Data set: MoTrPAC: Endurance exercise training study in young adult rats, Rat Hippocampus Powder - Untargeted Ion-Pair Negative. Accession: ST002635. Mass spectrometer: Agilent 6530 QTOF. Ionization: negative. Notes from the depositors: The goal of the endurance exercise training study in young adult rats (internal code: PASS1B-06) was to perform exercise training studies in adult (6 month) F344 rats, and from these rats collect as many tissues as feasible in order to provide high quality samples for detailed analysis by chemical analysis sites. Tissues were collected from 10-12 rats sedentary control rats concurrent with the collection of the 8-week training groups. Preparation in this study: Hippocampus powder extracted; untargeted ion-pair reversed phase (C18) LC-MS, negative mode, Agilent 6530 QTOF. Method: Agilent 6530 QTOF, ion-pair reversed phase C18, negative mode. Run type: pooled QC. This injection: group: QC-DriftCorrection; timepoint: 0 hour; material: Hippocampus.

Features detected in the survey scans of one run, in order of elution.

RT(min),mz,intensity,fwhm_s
7.17,1065.127,1.5e3,9
7.17,612.569,1.2e3,7
7.17,178.018,1.2e3,8
7.19,576.030,4.6e3,9
7.19,638.024,3.8e3,11
7.19,601.078,2.8e3,7
7.19,818.059,2.4e3,9
7.19,954.615,2.0e3,8
7.19,1082.625,1.3e3,4
7.19,766.086,1.3e3,9
7.19,1131.233,1.2e3,8
7.19,408.011,1.1e3,5
7.19,778.042,1.1e3,12
7.20,1012.631,2.6e3,8
7.20,820.090,2.0e3,10
7.20,809.154,1.2e3,11
7.20,1131.610,1.1e3,9
7.22,1015.637,3.4e3,8
7.22,1064.627,2.1e3,8
7.22,826.106,1.9e3,8
7.22,856.099,1.8e3,11
7.22,1023.622,1.3e3,7
7.22,319.043,1.2e3,8
7.22,196.894,1.1e3,6
7.24,720.054,4.6e3,9
7.24,726.042,2.4e3,12
7.24,804.047,1.6e3,8
7.24,655.998,1.4e3,9
7.24,880.033,1.2e3,17
7.24,657.989,1.0e3,7
7.24,674.336,1.0e3,7
7.25,603.047,1.8e3,12
7.25,119.947,1.3e3,13
7.25,802.024,1.3e3,13
7.25,798.028,1.1e3,13
7.27,322.045,4.3e3,10
7.27,196.029,2.3e3,7
7.27,508.109,1.6e3,4
7.27,863.103,1.2e3,6
7.27,1108.110,1.1e3,5
7.29,1105.110,1.8e3,8
7.29,823.630,1.0e3,4
7.29,1141.113,9.8e2,6
7.30,1029.115,2.3e3,10
7.30,692.112,1.8e3,7
7.30,1064.069,1.5e3,9
7.30,960.081,1.4e3,8
7.30,404.047,1.2e3,10
7.32,259.023,3.1e3,8
7.32,61.989,3.1e3,15
7.32,604.056,2.4e3,8
7.32,1127.095,2.3e3,7
7.32,1023.104,2.3e3,9
7.32,566.107,1.2e3,8
7.32,520.997,1.1e3,11
7.32,1092.107,1.0e3,7
7.34,519.053,3.4e3,6
7.34,966.097,1.5e3,9
7.35,584.014,1.1e3,8
7.39,381.011,1.9e3,7
7.39,508.031,1.3e3,13
7.40,422.997,2.1e3,10
7.40,480.988,1.7e3,4
7.40,504.999,1.3e3,6
7.40,426.030,1.3e3,12
7.40,171.987,1.2e3,15
7.40,217.003,1.2e3,12
7.40,580.986,1.1e3,7
7.40,498.985,1.1e3,14
7.42,491.001,1.4e3,5
7.42,602.996,1.1e3,8
7.42,621.009,1.1e3,9
7.42,387.026,1.0e3,10
7.44,542.984,9.9e2,12
7.45,552.063,1.7e3,9
7.47,574.043,1.1e3,7
7.49,229.011,4.1e3,12
7.49,481.006,2.9e3,7
7.49,87.009,1.5e3,10
7.49,892.114,1.2e3,15
7.50,1024.006,3.4e3,5
7.50,103.004,2.8e3,6
7.50,465.000,1.9e3,6
7.50,606.997,1.7e3,9
7.50,600.972,1.5e3,9
7.50,355.002,1.2e3,7
7.52,459.030,3.1e3,6
7.52,580.128,1.8e3,7
7.52,496.991,1.3e3,8
7.52,476.103,1.3e3,7
7.52,572.989,1.2e3,10
7.52,1008.007,1.2e3,6
7.52,281.082,1.1e3,6
7.54,350.110,2.0e3,8
7.54,187.981,1.7e3,12
7.54,532.993,1.2e3,8
7.54,590.994,1.1e3,7
7.54,574.993,1.0e3,11
7.54,213.002,9.9e2,7
7.55,602.109,1.4e3,10
7.57,637.010,9.9e2,9
7.59,507.003,1.2e3,5
7.60,511.022,1.6e3,20
7.60,503.040,1.0e3,11
7.62,221.031,1.4e3,10
7.62,654.990,1.1e3,18
7.62,474.968,9.9e2,14
7.64,116.929,3.6e3,27
7.64,131.945,1.3e3,8
7.64,533.002,1.1e3,11
7.64,500.987,1.1e3,8
7.64,556.969,1.0e3,15
7.64,522.961,1.0e3,8
7.65,463.011,2.0e3,16
7.65,498.985,1.4e3,12
7.65,580.986,1.1e3,15
7.67,505.000,2.0e3,17
7.67,423.000,1.7e3,14
7.67,214.182,1.7e3,14
7.67,476.066,1.5e3,9
7.67,480.983,1.5e3,7
7.67,630.099,1.2e3,5
7.67,378.188,1.1e3,7
7.69,704.117,2.9e3,5
7.69,400.080,2.9e3,8
7.69,132.924,2.1e3,13
7.69,469.025,1.9e3,10
7.69,482.083,1.8e3,7
7.69,587.004,1.5e3,13
7.69,143.991,1.5e3,9
7.69,119.947,1.1e3,13
7.69,577.015,1.0e3,9
7.69,598.958,1.0e3,10
7.69,346.296,9.8e2,19
7.69,558.070,9.8e2,10
7.70,325.015,3.8e3,7
7.70,660.110,2.5e3,7
7.70,489.038,2.3e3,8
7.70,602.998,2.2e3,9
7.70,607.027,2.0e3,5
7.70,587.010,1.8e3,13
7.70,682.091,1.8e3,6
7.70,478.950,1.3e3,8
7.70,685.000,1.3e3,11
7.72,438.994,3.1e3,9
7.72,363.008,2.9e3,9
7.72,585.042,2.5e3,8
7.72,527.012,1.9e3,10
7.72,563.060,1.7e3,6
7.72,423.027,1.7e3,7
7.72,511.228,1.4e3,5
7.72,538.991,1.2e3,14
7.72,454.174,1.2e3,14
7.72,358.946,1.1e3,9
7.72,726.988,1.1e3,7
7.72,303.033,1.0e3,7
7.74,585.046,3.1e3,8
7.74,59.015,2.0e3,17
7.74,823.044,1.5e3,6
7.74,889.034,1.3e3,4
7.74,867.054,1.1e3,6
7.74,584.993,1.0e3,6
7.75,541.038,3.2e3,10
7.75,445.011,2.3e3,9
7.75,520.996,2.2e3,10
7.75,563.009,1.4e3,8
7.75,801.065,1.2e3,5
7.75,512.972,1.2e3,15
7.75,570.077,1.1e3,8
7.75,78.960,1.1e3,13
7.77,429.021,4.2e3,8
7.77,451.003,3.2e3,9
7.77,548.096,2.7e3,6
7.77,711.030,1.9e3,6
7.77,733.011,1.1e3,9
7.77,472.982,9.8e2,9
7.79,96.970,2.2e3,10
7.79,621.000,1.9e3,7
7.79,530.968,1.5e3,4
7.79,360.972,1.2e3,4
7.80,338.990,1.9e3,8
7.82,168.992,1.9e3,9
7.84,268.916,3.8e3,11
7.84,775.036,2.9e3,6
7.84,511.036,2.2e3,7
7.84,536.992,2.1e3,7
7.84,988.998,1.5e3,6
7.84,516.013,1.1e3,8
7.84,82.955,1.1e3,5
7.84,865.070,9.9e2,8
7.85,605.040,4.1e3,8
7.85,685.014,2.9e3,7
7.85,797.019,2.0e3,6
7.85,599.986,1.8e3,7
7.85,706.992,1.7e3,7
7.85,702.136,1.3e3,6
7.85,876.987,1.2e3,7
7.85,945.039,1.2e3,8
7.87,861.025,4.4e3,7
7.87,420.998,3.4e3,7
